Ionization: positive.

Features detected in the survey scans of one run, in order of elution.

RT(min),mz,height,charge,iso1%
9.03,797.336,1.0e1,-,-
9.04,489.116,1.4e1,-,-
9.04,106.079,1.3e1,-,-
9.05,425.149,3.1e1,-,-
9.05,139.994,1.8e1,-,-
9.05,792.403,1.4e1,-,-
9.05,827.286,1.3e1,-,-
9.05,796.347,1.2e1,-,-
9.06,275.209,8.1e0,-,-
9.06,241.900,9.6e0,-,-
9.10,182.989,3.2e1,-,-
9.10,114.974,9.5e0,-,-
9.11,159.974,9.1e0,-,-
9.12,281.109,2.4e1,-,-
9.13,155.004,2.7e1,-,-
9.13,201.016,2.6e1,-,-
9.13,791.402,1.7e1,-,-
9.13,489.240,1.4e1,-,-
9.13,106.077,1.3e1,-,-
9.15,186.963,3.1e1,-,-
9.15,169.991,1.6e1,-,-
9.16,366.056,1.1e1,-,-
9.16,110.525,8.7e0,-,-
9.17,130.972,4.0e1,-,-
9.17,475.264,1.9e1,-,-
9.17,184.994,1.5e1,-,-
9.19,110.023,2.6e1,-,-
9.19,410.177,2.6e1,-,-
9.19,467.244,2.3e1,-,-
9.20,102.096,1.9e1,-,-
9.21,425.142,2.5e1,-,-
9.21,119.059,9.1e0,-,-
9.23,186.967,3.0e1,-,-
9.23,389.192,2.9e1,-,-
9.23,111.525,1.6e1,-,-
9.24,486.116,3.1e1,-,-
9.24,185.992,1.6e1,-,-
9.25,433.253,5.0e1,-,-
9.26,143.967,1.5e1,-,-
9.26,112.964,9.7e0,-,-
